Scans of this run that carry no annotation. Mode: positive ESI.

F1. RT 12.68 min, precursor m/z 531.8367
peak_mz & height \\
489.804 & 4250 \\
485.852 & 1344 \\
485.833 & 1937 \\
472.786 & 1282 \\
471.801 & 2563 \\
433.791 & 1156 \\
430.912 & 1562 \\
427.804 & 1500 \\
426.786 & 1406 \\
424.896 & 1282 \\
362.931 & 1156 \\
362.836 & 1188 \\
336.801 & 2719 \\
331.920 & 1468 \\
329.216 & 4594 \\
318.790 & 1344 \\
298.879 & 1312 \\
293.041 & 1687 \\
265.047 & 1312 \\
262.924 & 1937 \\
254.972 & 1406 \\
227.956 & 1468 \\
226.973 & 1594 \\
226.951 & 9999 \\
225.051 & 4907 \\
200.950 & 3188 \\
198.967 & 1125 \\
194.951 & 1156 \\

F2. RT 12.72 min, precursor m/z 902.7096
peak_mz & height \\
900.775 & 1525 \\
899.798 & 888 \\
898.794 & 1043 \\
658.923 & 830 \\
622.490 & 4671 \\
621.492 & 9999 \\
601.502 & 2335 \\
600.614 & 849 \\
600.551 & 1062 \\
600.516 & 6083 \\
599.503 & 8705 \\
430.931 & 946 \\
430.915 & 2027 \\
379.904 & 907 \\
362.925 & 3995 \\
310.931 & 888 \\
304.235 & 1505 \\
294.967 & 811 \\
294.944 & 1796 \\
263.239 & 1680 \\
262.967 & 1370 \\
247.116 & 830 \\
243.957 & 1139 \\
242.926 & 2162 \\
226.970 & 1429 \\
226.953 & 9920 \\
216.928 & 1815 \\
200.955 & 1274 \\

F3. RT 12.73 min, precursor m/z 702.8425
peak_mz & height \\
634.876 & 607 \\
566.887 & 1329 \\
564.988 & 665 \\
520.884 & 607 \\
500.900 & 636 \\
498.921 & 679 \\
498.903 & 1084 \\
498.840 & 578 \\
457.887 & 621 \\
433.063 & 766 \\
432.950 & 564 \\
430.926 & 3540 \\
430.911 & 4104 \\
396.968 & 636 \\
368.895 & 809 \\
362.953 & 838 \\
362.926 & 1921 \\
361.054 & 592 \\
361.035 & 983 \\
317.183 & 650 \\
312.933 & 607 \\
294.937 & 650 \\
242.928 & 665 \\
232.970 & 564 \\
228.956 & 954 \\
226.951 & 9999 \\
225.056 & 1359 \\
216.929 & 1156 \\

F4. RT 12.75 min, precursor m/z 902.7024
peak_mz & height \\
900.781 & 730 \\
899.784 & 1302 \\
623.486 & 1866 \\
622.501 & 3550 \\
621.568 & 427 \\
621.489 & 9999 \\
621.445 & 369 \\
603.526 & 390 \\
602.522 & 658 \\
601.514 & 2705 \\
600.509 & 6218 \\
600.468 & 383 \\
599.507 & 8079 \\
590.815 & 369 \\
424.894 & 412 \\
361.023 & 463 \\
303.233 & 1490 \\
270.972 & 600 \\
268.980 & 383 \\
263.242 & 492 \\
253.950 & 643 \\
245.227 & 723 \\
226.954 & 5258 \\
218.920 & 463 \\
198.959 & 550 \\

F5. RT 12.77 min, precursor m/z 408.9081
peak_mz & height \\
406.322 & 3144 \\
380.014 & 1824 \\
375.290 & 1824 \\
362.927 & 1949 \\
347.261 & 2075 \\
346.141 & 2013 \\
342.902 & 1887 \\
341.229 & 1949 \\
340.265 & 1824 \\
337.914 & 1761 \\
311.033 & 2013 \\
293.957 & 2013 \\
284.887 & 1761 \\
273.949 & 2893 \\
272.943 & 8993 \\
269.957 & 1761 \\
268.849 & 1824 \\
250.179 & 2326 \\
249.076 & 2578 \\
245.799 & 1887 \\
226.949 & 4716 \\
225.060 & 2264 \\
203.064 & 2075 \\
198.954 & 1698 \\
197.889 & 1824 \\
196.142 & 1887 \\
195.140 & 2264 \\
195.123 & 9999 \\

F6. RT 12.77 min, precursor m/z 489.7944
peak_mz & height \\
427.891 & 1344 \\
408.013 & 1302 \\
391.847 & 1261 \\
360.821 & 1428 \\
355.013 & 1555 \\
352.898 & 1387 \\
333.958 & 1471 \\
328.162 & 1302 \\
327.019 & 2101 \\
321.842 & 1177 \\
310.921 & 1261 \\
296.986 & 1261 \\
288.926 & 6513 \\
283.795 & 1387 \\
280.875 & 1471 \\
258.964 & 1261 \\
242.975 & 1218 \\
226.950 & 9999 \\
226.894 & 1218 \\
226.047 & 2436 \\
225.049 & 3152 \\
220.934 & 3444 \\
218.945 & 1261 \\
216.928 & 7309 \\
212.932 & 1261 \\
206.046 & 1555 \\
200.953 & 2185 \\
198.953 & 2522 \\

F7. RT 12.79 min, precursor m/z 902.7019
peak_mz & height \\
900.785 & 513 \\
899.798 & 757 \\
899.776 & 774 \\
898.782 & 568 \\
623.505 & 670 \\
623.477 & 397 \\
622.486 & 4227 \\
621.555 & 548 \\
621.486 & 9999 \\
602.523 & 697 \\
601.508 & 2008 \\
600.511 & 4069 \\
599.564 & 612 \\
599.508 & 5930 \\
303.229 & 863 \\
264.240 & 466 \\
263.237 & 1054 \\
263.223 & 315 \\
226.951 & 948 \\

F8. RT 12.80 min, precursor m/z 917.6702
peak_mz & height \\
915.997 & 688 \\
846.365 & 688 \\
840.353 & 1058 \\
741.662 & 1005 \\
660.895 & 828 \\
562.911 & 723 \\
498.895 & 1358 \\
384.877 & 723 \\
362.931 & 4604 \\
294.914 & 1146 \\
284.959 & 917 \\
256.960 & 1852 \\
242.924 & 1657 \\
226.951 & 9999 \\
200.955 & 882 \\

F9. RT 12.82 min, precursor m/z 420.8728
peak_mz & height \\
419.294 & 2270 \\
419.258 & 1567 \\
401.288 & 1567 \\
390.984 & 1567 \\
361.080 & 1730 \\
355.049 & 1999 \\
336.944 & 2108 \\
330.946 & 1892 \\
324.967 & 2810 \\
322.965 & 5244 \\
311.019 & 1460 \\
284.995 & 1460 \\
284.923 & 1405 \\
282.031 & 1946 \\
273.806 & 1405 \\
254.985 & 2324 \\
254.972 & 1621 \\
245.154 & 1514 \\
239.147 & 3567 \\
226.950 & 9999 \\
221.975 & 1405 \\
221.883 & 1621 \\
220.935 & 2595 \\
219.063 & 1460 \\
216.940 & 2810 \\
216.923 & 6000 \\
209.116 & 1621 \\
198.225 & 1730 \\

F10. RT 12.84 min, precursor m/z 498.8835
peak_mz & height \\
479.314 & 305 \\
465.385 & 472 \\
430.952 & 370 \\
430.910 & 592 \\
381.807 & 324 \\
371.158 & 481 \\
362.929 & 2247 \\
362.024 & 527 \\
361.027 & 759 \\
331.923 & 425 \\
316.899 & 305 \\
308.935 & 333 \\
294.938 & 999 \\
293.034 & 509 \\
283.175 & 1396 \\
281.993 & 315 \\
271.015 & 305 \\
239.161 & 333 \\
227.050 & 536 \\
226.983 & 1064 \\
226.951 & 9999 \\
226.053 & 342 \\
225.070 & 518 \\
225.050 & 1915 \\
208.883 & 546 \\

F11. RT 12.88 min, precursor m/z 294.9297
peak_mz & height \\
277.183 & 937 \\
268.132 & 1384 \\
265.272 & 759 \\
264.193 & 1071 \\
259.226 & 1250 \\
256.005 & 1428 \\
254.933 & 1875 \\
246.969 & 1473 \\
245.128 & 848 \\
236.218 & 714 \\
234.112 & 1027 \\
231.226 & 669 \\
228.041 & 536 \\
227.044 & 937 \\
226.953 & 8036 \\
226.057 & 1161 \\
225.915 & 1517 \\
225.073 & 1116 \\
225.051 & 9999 \\
222.153 & 1250 \\
221.113 & 1250 \\
219.004 & 1428 \\
215.918 & 1071 \\
208.904 & 536 \\
208.157 & 714 \\
203.101 & 893 \\
203.069 & 1651 \\
198.960 & 1339 \\

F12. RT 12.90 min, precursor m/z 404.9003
peak_mz & height \\
385.236 & 2744 \\
379.030 & 2566 \\
358.913 & 2478 \\
345.179 & 2744 \\
339.955 & 2478 \\
339.035 & 4248 \\
339.012 & 2744 \\
331.835 & 2566 \\
316.902 & 2389 \\
311.043 & 2654 \\
305.980 & 3186 \\
294.903 & 2832 \\
272.947 & 4423 \\
267.092 & 2478 \\
251.132 & 3098 \\
246.962 & 2566 \\
246.864 & 2389 \\
245.147 & 2654 \\
242.978 & 2744 \\
225.055 & 9999 \\
220.070 & 3274 \\
217.089 & 2478 \\
214.033 & 2832 \\
212.131 & 2566 \\
209.974 & 2654 \\
200.953 & 8671 \\
199.937 & 2654 \\
195.121 & 6991 \\

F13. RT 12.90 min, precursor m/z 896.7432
peak_mz & height \\
880.755 & 329 \\
879.753 & 468 \\
879.730 & 347 \\
601.518 & 1091 \\
600.506 & 4321 \\
599.507 & 9999 \\
337.274 & 490 \\
263.238 & 2220 \\
245.229 & 488 \\
226.953 & 498 \\

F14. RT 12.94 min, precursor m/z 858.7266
peak_mz & height \\
842.745 & 794 \\
600.513 & 1867 \\
599.566 & 548 \\
599.504 & 4597 \\
583.490 & 570 \\
575.511 & 682 \\
563.515 & 559 \\
563.495 & 626 \\
562.488 & 4128 \\
561.525 & 1958 \\
561.492 & 9999 \\
498.913 & 548 \\
362.927 & 3254 \\
352.897 & 772 \\
338.276 & 760 \\
337.272 & 537 \\
288.921 & 548 \\
287.091 & 548 \\
265.264 & 526 \\
263.249 & 649 \\
263.235 & 1096 \\
246.234 & 514 \\
226.952 & 5937 \\
225.222 & 2707 \\
225.054 & 570 \\
216.921 & 526 \\
200.954 & 570 \\
198.957 & 872 \\

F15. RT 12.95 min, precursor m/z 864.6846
peak_mz & height \\
841.900 & 948 \\
819.934 & 664 \\
788.613 & 648 \\
767.885 & 585 \\
726.798 & 680 \\
662.969 & 711 \\
621.494 & 1122 \\
600.506 & 1043 \\
599.506 & 1264 \\
584.466 & 1201 \\
583.468 & 3018 \\
562.487 & 1912 \\
561.515 & 664 \\
561.495 & 2306 \\
561.477 & 1486 \\
462.853 & 695 \\
450.938 & 648 \\
430.917 & 1011 \\
430.901 & 790 \\
362.925 & 853 \\
306.891 & 822 \\
288.916 & 727 \\
263.240 & 1122 \\
227.986 & 727 \\
226.953 & 9999 \\
226.048 & 569 \\
216.919 & 758 \\
198.956 & 1738 \\

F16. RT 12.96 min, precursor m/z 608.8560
peak_mz & height \\
549.855 & 805 \\
475.007 & 684 \\
472.902 & 2575 \\
470.984 & 785 \\
457.267 & 745 \\
445.032 & 785 \\
420.970 & 1006 \\
404.915 & 4306 \\
371.011 & 805 \\
362.925 & 805 \\
361.026 & 905 \\
356.908 & 845 \\
338.947 & 704 \\
336.927 & 4628 \\
328.917 & 845 \\
307.028 & 704 \\
296.962 & 945 \\
293.031 & 684 \\
284.958 & 1086 \\
274.958 & 825 \\
267.930 & 1489 \\
242.935 & 805 \\
226.950 & 9999 \\
225.054 & 2293 \\
216.924 & 1810 \\
200.968 & 805 \\
200.955 & 2776 \\
200.943 & 1106 \\

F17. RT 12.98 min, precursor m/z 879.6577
peak_mz & height \\
810.110 & 514 \\
780.972 & 529 \\
753.332 & 685 \\
726.806 & 514 \\
698.747 & 576 \\
575.504 & 529 \\
564.100 & 529 \\
544.338 & 529 \\
528.212 & 514 \\
509.992 & 763 \\
498.903 & 732 \\
430.920 & 1401 \\
430.907 & 732 \\
430.855 & 498 \\
429.767 & 483 \\
410.920 & 795 \\
284.990 & 498 \\
284.953 & 716 \\
250.172 & 576 \\
245.152 & 483 \\
242.924 & 1526 \\
238.113 & 529 \\
235.031 & 545 \\
227.955 & 1044 \\
226.952 & 9999 \\
225.056 & 841 \\
200.956 & 1993 \\
198.958 & 2274 \\

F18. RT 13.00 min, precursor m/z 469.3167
peak_mz & height \\
436.346 & 847 \\
426.791 & 1913 \\
403.179 & 847 \\
381.173 & 929 \\
378.985 & 847 \\
364.892 & 956 \\
344.992 & 1202 \\
335.030 & 847 \\
333.018 & 1066 \\
331.921 & 1257 \\
328.919 & 874 \\
321.892 & 901 \\
301.269 & 984 \\
294.921 & 3552 \\
288.921 & 1257 \\
284.977 & 956 \\
283.176 & 9999 \\
272.953 & 1202 \\
265.018 & 929 \\
262.928 & 2021 \\
245.136 & 1093 \\
245.118 & 1557 \\
226.954 & 1529 \\
226.046 & 1311 \\
225.041 & 874 \\
218.920 & 1584 \\
204.909 & 956 \\
203.068 & 1147 \\

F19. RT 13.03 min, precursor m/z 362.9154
peak_mz & height \\
348.926 & 1198 \\
342.216 & 1567 \\
338.956 & 1290 \\
325.091 & 1521 \\
322.953 & 1659 \\
317.316 & 1659 \\
315.272 & 1244 \\
309.013 & 1244 \\
304.856 & 1152 \\
302.994 & 1337 \\
293.041 & 2627 \\
292.936 & 1981 \\
254.889 & 1521 \\
230.910 & 1567 \\
226.985 & 2396 \\
226.962 & 2442 \\
226.950 & 9999 \\
226.104 & 1474 \\
225.919 & 1198 \\
225.908 & 1198 \\
225.064 & 3916 \\
224.899 & 1244 \\
223.153 & 1198 \\
220.063 & 1290 \\
216.916 & 1981 \\
206.889 & 1244 \\
200.867 & 1383 \\
195.125 & 1337 \\

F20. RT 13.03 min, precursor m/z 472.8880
peak_mz & height \\
414.251 & 688 \\
413.262 & 942 \\
404.853 & 743 \\
394.956 & 598 \\
383.939 & 580 \\
379.025 & 779 \\
341.240 & 561 \\
339.038 & 996 \\
336.930 & 1286 \\
319.726 & 561 \\
300.959 & 670 \\
296.809 & 833 \\
295.134 & 670 \\
294.918 & 1539 \\
271.138 & 688 \\
270.977 & 797 \\
270.919 & 580 \\
266.160 & 598 \\
253.006 & 688 \\
226.955 & 2174 \\
226.893 & 743 \\
225.055 & 1123 \\
216.877 & 707 \\
208.885 & 887 \\
206.118 & 707 \\
200.981 & 815 \\
200.953 & 9999 \\
200.876 & 616 \\

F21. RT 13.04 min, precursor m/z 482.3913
peak_mz & height \\
465.467 & 648 \\
465.385 & 1058 \\
462.951 & 691 \\
446.363 & 1274 \\
409.790 & 713 \\
387.969 & 1166 \\
359.006 & 691 \\
355.898 & 864 \\
351.100 & 669 \\
346.953 & 626 \\
304.955 & 605 \\
300.940 & 691 \\
289.914 & 691 \\
288.920 & 1037 \\
283.178 & 9999 \\
279.924 & 626 \\
278.886 & 626 \\
261.993 & 886 \\
230.921 & 626 \\
227.081 & 605 \\
226.964 & 1836 \\
226.951 & 5444 \\
224.208 & 734 \\
213.227 & 605 \\
213.113 & 605 \\
212.988 & 669 \\
205.142 & 605 \\
200.952 & 1015 \\

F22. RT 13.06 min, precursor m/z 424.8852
peak_mz & height \\
395.014 & 500 \\
378.938 & 431 \\
350.850 & 417 \\
331.916 & 625 \\
313.925 & 666 \\
311.029 & 431 \\
288.921 & 4389 \\
287.147 & 680 \\
275.232 & 431 \\
272.941 & 458 \\
261.971 & 417 \\
254.906 & 417 \\
246.126 & 1111 \\
246.116 & 875 \\
245.164 & 972 \\
245.143 & 1083 \\
245.120 & 9999 \\
239.151 & 2876 \\
239.125 & 431 \\
238.948 & 486 \\
226.952 & 1570 \\
226.941 & 680 \\
225.060 & 431 \\
220.935 & 3667 \\
218.923 & 792 \\
216.944 & 417 \\
203.071 & 2167 \\
195.123 & 458 \\

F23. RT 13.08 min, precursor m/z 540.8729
peak_mz & height \\
537.966 & 1150 \\
485.794 & 1150 \\
459.908 & 1374 \\
430.953 & 1025 \\
407.018 & 1075 \\
406.897 & 1125 \\
404.916 & 1400 \\
404.902 & 975 \\
403.024 & 1000 \\
362.929 & 1625 \\
336.950 & 1200 \\
336.928 & 9472 \\
336.912 & 1374 \\
336.799 & 1350 \\
330.840 & 1200 \\
327.205 & 9999 \\
304.964 & 1324 \\
300.890 & 950 \\
288.921 & 1825 \\
267.911 & 1374 \\
243.237 & 1075 \\
243.227 & 975 \\
226.949 & 5825 \\
225.051 & 1775 \\
216.922 & 1125 \\
200.984 & 1250 \\
200.970 & 1000 \\
200.953 & 6000 \\

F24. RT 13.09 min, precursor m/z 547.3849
peak_mz & height \\
489.799 & 705 \\
478.936 & 849 \\
471.812 & 551 \\
452.887 & 507 \\
451.373 & 584 \\
392.990 & 485 \\
359.944 & 529 \\
340.939 & 496 \\
337.794 & 629 \\
330.826 & 584 \\
330.813 & 695 \\
323.172 & 1036 \\
323.154 & 2668 \\
318.805 & 540 \\
306.142 & 1499 \\
305.142 & 9999 \\
303.814 & 595 \\
298.346 & 584 \\
295.809 & 496 \\
284.950 & 684 \\
284.914 & 640 \\
274.953 & 485 \\
265.006 & 705 \\
249.081 & 651 \\
226.954 & 4167 \\
225.053 & 2656 \\
218.920 & 727 \\
211.022 & 629 \\

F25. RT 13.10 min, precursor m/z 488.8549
peak_mz & height \\
480.924 & 1000 \\
453.383 & 1300 \\
425.178 & 1000 \\
381.807 & 1000 \\
361.026 & 1600 \\
352.999 & 1233 \\
346.050 & 1166 \\
341.017 & 1033 \\
338.838 & 1033 \\
337.883 & 1000 \\
330.863 & 1067 \\
322.955 & 1766 \\
312.854 & 1067 \\
293.036 & 3401 \\
288.921 & 2700 \\
284.969 & 1166 \\
283.800 & 1000 \\
283.001 & 1100 \\
282.896 & 967 \\
269.196 & 1100 \\
256.951 & 1000 \\
253.881 & 1000 \\
226.953 & 9999 \\
226.901 & 1133 \\
218.001 & 1133 \\
216.921 & 3501 \\
203.104 & 1000 \\
202.995 & 1000 \\

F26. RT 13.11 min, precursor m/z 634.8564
peak_mz & height \\
583.006 & 427 \\
500.870 & 562 \\
459.753 & 458 \\
432.979 & 458 \\
431.906 & 448 \\
430.920 & 4697 \\
426.903 & 500 \\
405.952 & 542 \\
398.828 & 458 \\
379.087 & 511 \\
363.938 & 489 \\
362.972 & 542 \\
362.930 & 4655 \\
361.029 & 2573 \\
330.852 & 542 \\
304.896 & 604 \\
294.944 & 896 \\
282.962 & 573 \\
270.974 & 552 \\
268.901 & 1063 \\
226.953 & 9999 \\
225.082 & 635 \\
225.058 & 1604 \\
225.054 & 2406 \\
220.933 & 781 \\
219.179 & 448 \\
216.924 & 406 \\
200.956 & 594 \\

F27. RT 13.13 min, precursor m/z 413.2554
peak_mz & height \\
388.032 & 1658 \\
371.840 & 1407 \\
367.056 & 1457 \\
362.924 & 1457 \\
356.814 & 1407 \\
346.075 & 2010 \\
345.084 & 4522 \\
331.927 & 1507 \\
331.914 & 1709 \\
325.017 & 1457 \\
319.283 & 1356 \\
308.968 & 1457 \\
301.148 & 2764 \\
298.356 & 1407 \\
298.203 & 1457 \\
296.184 & 1608 \\
294.917 & 2764 \\
271.153 & 1658 \\
263.940 & 1457 \\
245.236 & 1356 \\
229.094 & 1356 \\
226.954 & 9999 \\
225.055 & 3918 \\
221.915 & 1809 \\
215.967 & 1407 \\
210.982 & 2462 \\
204.100 & 1558 \\
197.133 & 1356 \\

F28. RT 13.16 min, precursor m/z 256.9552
peak_mz & height \\
255.207 & 9999 \\
255.190 & 7497 \\
241.113 & 8121 \\
240.071 & 9370 \\
239.225 & 7497 \\
239.139 & 5624 \\
238.080 & 7182 \\
228.071 & 6558 \\
217.949 & 7807 \\
212.095 & 6558 \\
206.121 & 7497 \\
201.890 & 4685 \\
199.114 & 6248 \\
198.179 & 7182 \\

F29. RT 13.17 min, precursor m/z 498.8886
peak_mz & height \\
362.927 & 1147 \\
361.033 & 1265 \\
294.936 & 657 \\
293.043 & 830 \\
283.176 & 529 \\
226.995 & 635 \\
226.951 & 9999 \\
225.056 & 1632 \\
216.918 & 301 \\

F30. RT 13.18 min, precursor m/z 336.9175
peak_mz & height \\
335.241 & 2442 \\
309.910 & 2213 \\
301.216 & 2290 \\
294.897 & 1755 \\
293.286 & 2290 \\
278.916 & 1755 \\
277.135 & 1680 \\
273.115 & 1680 \\
269.153 & 1832 \\
268.904 & 2060 \\
267.135 & 1832 \\
267.100 & 1985 \\
265.252 & 2367 \\
255.209 & 2213 \\
252.967 & 2749 \\
251.122 & 2137 \\
247.184 & 1755 \\
245.119 & 3740 \\
240.923 & 2824 \\
234.935 & 2749 \\
230.870 & 2137 \\
225.053 & 9999 \\
215.902 & 2595 \\
208.886 & 2137 \\
205.996 & 1603 \\
203.077 & 1985 \\
200.952 & 1832 \\
199.879 & 1832 \\

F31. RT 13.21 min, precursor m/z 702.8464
peak_mz & height \\
679.502 & 525 \\
566.898 & 1169 \\
498.907 & 1093 \\
457.873 & 579 \\
453.730 & 481 \\
447.946 & 448 \\
432.915 & 415 \\
430.945 & 853 \\
430.912 & 6044 \\
420.893 & 393 \\
414.969 & 426 \\
397.684 & 415 \\
362.950 & 623 \\
362.923 & 809 \\
362.023 & 481 \\
348.983 & 547 \\
346.885 & 525 \\
312.898 & 415 \\
300.892 & 557 \\
294.925 & 525 \\
288.926 & 547 \\
278.965 & 448 \\
247.033 & 536 \\
236.905 & 404 \\
227.953 & 710 \\
226.952 & 9999 \\
225.056 & 1366 \\
216.924 & 514 \\

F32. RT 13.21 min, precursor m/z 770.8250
peak_mz & height \\
725.924 & 423 \\
722.894 & 403 \\
650.941 & 493 \\
634.872 & 715 \\
596.766 & 393 \\
566.891 & 1229 \\
564.988 & 423 \\
498.906 & 1349 \\
498.891 & 815 \\
482.959 & 403 \\
476.888 & 473 \\
430.913 & 2145 \\
378.902 & 503 \\
362.929 & 2800 \\
361.024 & 503 \\
294.928 & 705 \\
294.914 & 554 \\
288.924 & 393 \\
265.054 & 715 \\
256.959 & 654 \\
243.946 & 785 \\
242.929 & 514 \\
242.917 & 463 \\
227.964 & 503 \\
226.989 & 554 \\
226.951 & 9999 \\
225.058 & 1077 \\
222.879 & 433 \\

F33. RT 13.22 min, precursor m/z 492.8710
peak_mz & height \\
490.384 & 928 \\
466.018 & 1166 \\
465.995 & 2405 \\
405.041 & 1119 \\
396.013 & 809 \\
384.233 & 785 \\
361.031 & 762 \\
356.911 & 2190 \\
354.879 & 857 \\
346.158 & 809 \\
335.036 & 762 \\
329.967 & 762 \\
325.809 & 762 \\
321.886 & 1095 \\
305.956 & 1262 \\
290.918 & 1238 \\
288.955 & 762 \\
288.923 & 9999 \\
283.907 & 1262 \\
283.176 & 1929 \\
272.938 & 1238 \\
231.997 & 762 \\
226.956 & 1523 \\
225.051 & 2333 \\
223.055 & 738 \\
220.932 & 1190 \\
216.927 & 928 \\
200.945 & 1333 \\

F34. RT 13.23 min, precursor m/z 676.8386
peak_mz & height \\
663.461 & 1083 \\
637.932 & 675 \\
609.381 & 1066 \\
586.906 & 959 \\
577.842 & 799 \\
540.893 & 1066 \\
538.991 & 693 \\
496.994 & 941 \\
496.281 & 817 \\
494.877 & 817 \\
472.909 & 1936 \\
472.903 & 1315 \\
430.912 & 2805 \\
404.908 & 2966 \\
379.904 & 853 \\
362.925 & 906 \\
361.031 & 1616 \\
336.930 & 1261 \\
294.932 & 710 \\
288.937 & 710 \\
288.924 & 923 \\
256.964 & 1066 \\
253.947 & 1279 \\
242.924 & 888 \\
226.952 & 9999 \\
225.055 & 3855 \\
220.932 & 799 \\
200.955 & 1971 \\

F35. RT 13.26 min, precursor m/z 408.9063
peak_mz & height \\
407.334 & 4963 \\
355.967 & 2624 \\
310.921 & 1986 \\
309.969 & 2127 \\
305.956 & 3403 \\
274.940 & 2269 \\
273.151 & 1915 \\
272.942 & 9999 \\
272.890 & 2837 \\
270.987 & 2837 \\
269.985 & 2127 \\
265.868 & 1915 \\
265.135 & 1986 \\
262.916 & 2269 \\
258.108 & 2411 \\
227.108 & 1915 \\
226.956 & 8085 \\
226.896 & 2269 \\
225.053 & 6381 \\
220.918 & 1915 \\
213.129 & 1915 \\
206.121 & 2553 \\
200.954 & 1986 \\
199.060 & 1986 \\
196.127 & 3689 \\
195.135 & 3332 \\
195.123 & 9716 \\
195.110 & 4538 \\

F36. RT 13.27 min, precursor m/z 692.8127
peak_mz & height \\
590.942 & 854 \\
498.912 & 1339 \\
490.852 & 1709 \\
490.096 & 901 \\
488.866 & 1362 \\
478.943 & 1131 \\
463.883 & 1108 \\
461.996 & 878 \\
444.954 & 993 \\
440.904 & 1271 \\
436.947 & 1271 \\
430.904 & 2402 \\
423.854 & 947 \\
384.906 & 1039 \\
379.024 & 1039 \\
362.953 & 924 \\
362.927 & 1986 \\
361.028 & 2170 \\
294.945 & 1224 \\
288.921 & 1178 \\
226.973 & 2425 \\
226.951 & 9999 \\
225.055 & 970 \\
219.104 & 901 \\
216.924 & 1639 \\
200.959 & 831 \\
200.946 & 1247 \\
198.955 & 1247 \\

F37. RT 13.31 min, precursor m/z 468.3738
peak_mz & height \\
465.286 & 981 \\
453.956 & 1687 \\
451.371 & 1288 \\
416.845 & 1288 \\
394.132 & 920 \\
387.984 & 981 \\
382.079 & 920 \\
365.913 & 1012 \\
359.868 & 920 \\
338.940 & 1288 \\
330.914 & 1503 \\
318.116 & 1012 \\
313.806 & 920 \\
310.805 & 2025 \\
304.181 & 981 \\
288.914 & 951 \\
287.120 & 951 \\
283.175 & 9999 \\
262.926 & 1687 \\
256.975 & 981 \\
256.875 & 920 \\
245.116 & 3037 \\
239.151 & 1257 \\
226.961 & 1503 \\
222.945 & 1012 \\
216.927 & 1687 \\
208.868 & 920 \\
203.069 & 981 \\

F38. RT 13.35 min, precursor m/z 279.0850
peak_mz & height \\
261.117 & 613 \\
259.083 & 588 \\
250.192 & 895 \\
250.148 & 665 \\
246.234 & 332 \\
241.934 & 613 \\
231.180 & 665 \\
226.055 & 613 \\
225.110 & 639 \\
225.044 & 716 \\
221.086 & 537 \\
220.952 & 665 \\
220.120 & 921 \\
220.040 & 562 \\
219.959 & 358 \\
219.104 & 613 \\
219.092 & 690 \\
219.057 & 7210 \\
207.182 & 818 \\
203.073 & 1355 \\
202.999 & 2097 \\
202.056 & 716 \\
201.091 & 818 \\
201.078 & 665 \\
201.046 & 9999 \\
200.828 & 486 \\
197.002 & 383 \\

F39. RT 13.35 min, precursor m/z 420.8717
peak_mz & height \\
405.405 & 2566 \\
403.351 & 2654 \\
389.240 & 3452 \\
379.904 & 2478 \\
371.058 & 2832 \\
362.927 & 2566 \\
356.045 & 2654 \\
355.019 & 4423 \\
353.384 & 3098 \\
353.059 & 2478 \\
348.932 & 2478 \\
323.019 & 2920 \\
305.038 & 2654 \\
288.921 & 6991 \\
283.903 & 2478 \\
280.996 & 2566 \\
247.819 & 2478 \\
242.921 & 2744 \\
239.151 & 5219 \\
232.922 & 3098 \\
232.910 & 3894 \\
230.140 & 2478 \\
226.948 & 7343 \\
225.057 & 6904 \\
216.926 & 9999 \\
201.111 & 3715 \\
198.954 & 2654 \\
197.002 & 2389 \\

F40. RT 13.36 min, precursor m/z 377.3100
peak_mz & height \\
343.123 & 2335 \\
337.979 & 9999 \\
321.939 & 3212 \\
319.291 & 2262 \\
311.913 & 2044 \\
310.921 & 3284 \\
309.988 & 2628 \\
302.996 & 2044 \\
296.933 & 5621 \\
283.171 & 2044 \\
283.045 & 2335 \\
282.963 & 2117 \\
278.932 & 2044 \\
259.041 & 2044 \\
254.892 & 3502 \\
251.178 & 4088 \\
239.924 & 2409 \\
238.905 & 2701 \\
237.894 & 2262 \\
232.079 & 2117 \\
226.898 & 2044 \\
225.057 & 2190 \\
218.866 & 1971 \\
209.892 & 2044 \\
203.069 & 2848 \\
197.136 & 2044 \\
197.125 & 2190 \\
194.868 & 2117 \\

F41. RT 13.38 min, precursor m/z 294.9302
peak_mz & height \\
293.194 & 1163 \\
293.102 & 775 \\
280.112 & 1047 \\
278.239 & 969 \\
272.984 & 814 \\
264.280 & 1085 \\
263.050 & 775 \\
262.217 & 814 \\
248.104 & 581 \\
230.175 & 1124 \\
227.979 & 1124 \\
227.092 & 426 \\
227.074 & 775 \\
226.952 & 9726 \\
226.948 & 9999 \\
226.062 & 814 \\
225.053 & 5463 \\
221.116 & 581 \\
221.084 & 930 \\
219.192 & 388 \\
210.987 & 1085 \\
208.917 & 426 \\
207.991 & 504 \\
207.932 & 581 \\
203.117 & 1279 \\
203.070 & 4650 \\
198.896 & 969 \\
196.919 & 775 \\

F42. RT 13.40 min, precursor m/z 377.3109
peak_mz & height \\
377.316 & 7953 \\
375.335 & 2834 \\
349.084 & 2284 \\
338.976 & 2284 \\
337.978 & 4567 \\
322.949 & 4724 \\
320.230 & 2441 \\
309.891 & 2126 \\
304.974 & 2519 \\
296.891 & 2284 \\
293.243 & 4094 \\
285.132 & 2834 \\
262.866 & 2204 \\
253.193 & 3701 \\
251.183 & 4567 \\
249.106 & 2126 \\
248.903 & 2284 \\
244.055 & 2519 \\
242.940 & 2756 \\
239.168 & 2756 \\
226.944 & 6376 \\
226.895 & 3857 \\
225.062 & 2519 \\
216.222 & 2284 \\
211.154 & 4331 \\
208.884 & 9999 \\
200.039 & 2597 \\
195.110 & 2362 \\

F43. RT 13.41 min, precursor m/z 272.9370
peak_mz & height \\
271.287 & 1305 \\
257.032 & 676 \\
255.929 & 483 \\
255.143 & 1208 \\
254.176 & 821 \\
248.881 & 918 \\
244.977 & 1352 \\
237.226 & 1111 \\
237.188 & 918 \\
237.153 & 918 \\
232.189 & 628 \\
230.131 & 1160 \\
228.946 & 1063 \\
227.187 & 918 \\
227.129 & 531 \\
225.287 & 773 \\
225.054 & 9999 \\
219.215 & 1111 \\
213.167 & 1208 \\
205.120 & 1401 \\
203.180 & 1256 \\

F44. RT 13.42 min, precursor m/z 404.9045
peak_mz & height \\
389.288 & 2182 \\
363.271 & 2324 \\
360.332 & 2888 \\
360.318 & 1902 \\
357.974 & 1831 \\
351.797 & 1971 \\
347.983 & 1902 \\
311.070 & 2182 \\
308.927 & 2042 \\
308.258 & 2464 \\
300.906 & 1831 \\
287.905 & 1971 \\
272.208 & 2534 \\
264.106 & 2817 \\
252.986 & 2253 \\
247.042 & 1971 \\
243.049 & 2042 \\
242.868 & 2182 \\
233.188 & 3520 \\
228.953 & 2324 \\
226.048 & 2182 \\
225.060 & 1831 \\
222.150 & 2042 \\
221.088 & 1831 \\
206.119 & 1902 \\
202.892 & 2042 \\
200.952 & 9999 \\
195.131 & 2113 \\

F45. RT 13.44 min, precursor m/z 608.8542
peak_mz & height \\
565.985 & 1048 \\
472.969 & 1100 \\
472.913 & 2251 \\
472.904 & 2225 \\
408.922 & 1432 \\
407.017 & 1151 \\
404.922 & 5268 \\
404.905 & 1151 \\
383.009 & 1380 \\
363.931 & 1329 \\
362.909 & 1177 \\
337.931 & 1227 \\
336.978 & 1202 \\
336.928 & 6240 \\
309.283 & 1380 \\
288.921 & 1177 \\
260.924 & 1048 \\
258.958 & 1714 \\
255.231 & 1125 \\
247.037 & 1688 \\
245.229 & 1202 \\
226.951 & 9999 \\
225.052 & 4016 \\
220.938 & 1457 \\
216.932 & 1254 \\
210.924 & 1279 \\
200.954 & 3989 \\
198.957 & 1305 \\

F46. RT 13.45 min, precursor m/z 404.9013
peak_mz & height \\
389.155 & 985 \\
378.932 & 876 \\
361.031 & 1022 \\
360.336 & 949 \\
351.327 & 1131 \\
350.189 & 949 \\
339.029 & 985 \\
332.846 & 949 \\
320.002 & 912 \\
318.187 & 912 \\
315.315 & 912 \\
311.043 & 1715 \\
297.089 & 912 \\
289.932 & 949 \\
275.893 & 1167 \\
271.085 & 1022 \\
267.924 & 1058 \\
267.113 & 1167 \\
266.115 & 1058 \\
263.127 & 949 \\
252.994 & 876 \\
237.889 & 1313 \\
226.954 & 2080 \\
206.898 & 985 \\
204.960 & 912 \\
200.954 & 9999 \\
195.144 & 1058 \\
194.996 & 949 \\

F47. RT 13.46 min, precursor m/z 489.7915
peak_mz & height \\
489.798 & 2575 \\
487.446 & 1204 \\
483.321 & 1137 \\
471.793 & 1305 \\
444.991 & 1739 \\
433.734 & 1137 \\
379.028 & 1271 \\
376.993 & 1972 \\
361.032 & 2776 \\
355.013 & 1237 \\
352.938 & 2074 \\
350.961 & 1472 \\
350.892 & 1572 \\
331.813 & 1171 \\
306.907 & 1171 \\
303.911 & 1505 \\
288.920 & 4917 \\
284.985 & 1137 \\
283.968 & 1103 \\
244.916 & 2040 \\
232.904 & 1805 \\
226.951 & 9999 \\
225.054 & 1171 \\
220.940 & 1103 \\
218.921 & 1605 \\
216.938 & 2007 \\
216.921 & 5385 \\
199.060 & 1070 \\

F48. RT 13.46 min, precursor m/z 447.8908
peak_mz & height \\
423.951 & 1739 \\
419.947 & 2920 \\
397.934 & 2236 \\
394.883 & 2174 \\
390.037 & 1925 \\
364.980 & 1802 \\
358.986 & 1739 \\
349.335 & 1677 \\
335.025 & 1925 \\
332.966 & 1739 \\
331.923 & 3354 \\
327.852 & 1615 \\
324.082 & 1925 \\
322.953 & 2422 \\
321.889 & 1863 \\
320.931 & 2112 \\
315.030 & 1863 \\
297.965 & 2361 \\
293.202 & 1863 \\
293.042 & 1802 \\
259.080 & 1615 \\
258.977 & 2049 \\
242.927 & 9999 \\
226.952 & 7577 \\
225.050 & 3725 \\
204.923 & 1615 \\
200.950 & 3230 \\
198.959 & 1739 \\

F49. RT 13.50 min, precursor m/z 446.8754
peak_mz & height \\
432.781 & 1460 \\
413.380 & 1730 \\
385.798 & 1838 \\
379.871 & 1460 \\
367.223 & 1460 \\
363.157 & 1621 \\
350.985 & 1621 \\
334.941 & 1514 \\
331.813 & 1514 \\
318.908 & 1405 \\
312.129 & 1676 \\
309.918 & 1946 \\
306.948 & 1514 \\
288.932 & 1514 \\
285.223 & 1514 \\
270.954 & 1460 \\
264.201 & 1567 \\
258.987 & 2054 \\
244.922 & 1460 \\
243.941 & 4162 \\
243.178 & 1567 \\
242.929 & 8866 \\
239.910 & 1351 \\
237.115 & 1460 \\
226.952 & 9999 \\
216.026 & 1783 \\
206.981 & 1621 \\
195.067 & 1621 \\

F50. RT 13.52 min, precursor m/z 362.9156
peak_mz & height \\
349.347 & 1038 \\
338.280 & 1000 \\
302.866 & 1077 \\
301.211 & 1115 \\
300.181 & 1423 \\
294.916 & 1384 \\
294.884 & 1269 \\
291.140 & 961 \\
277.872 & 1038 \\
257.874 & 1038 \\
251.870 & 1038 \\
250.941 & 1615 \\
244.900 & 961 \\
241.108 & 923 \\
233.190 & 961 \\
230.013 & 961 \\
228.958 & 1038 \\
228.876 & 1153 \\
227.953 & 1077 \\
226.995 & 1230 \\
226.952 & 9999 \\
225.054 & 4270 \\
225.041 & 2153 \\
219.015 & 1000 \\
217.022 & 1192 \\
204.956 & 1000 \\
202.886 & 961 \\
197.996 & 1038 \\

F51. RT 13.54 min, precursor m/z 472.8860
peak_mz & height \\
443.106 & 603 \\
413.368 & 681 \\
381.795 & 992 \\
379.024 & 817 \\
361.892 & 603 \\
358.806 & 642 \\
336.944 & 584 \\
336.927 & 1284 \\
326.813 & 642 \\
308.899 & 934 \\
303.215 & 622 \\
294.939 & 934 \\
294.924 & 2956 \\
287.840 & 584 \\
283.051 & 778 \\
278.900 & 1186 \\
268.962 & 603 \\
267.926 & 681 \\
265.046 & 837 \\
264.898 & 584 \\
254.891 & 642 \\
228.888 & 856 \\
226.977 & 662 \\
226.954 & 3112 \\
225.070 & 934 \\
225.050 & 720 \\
200.979 & 1245 \\
200.953 & 9999 \\
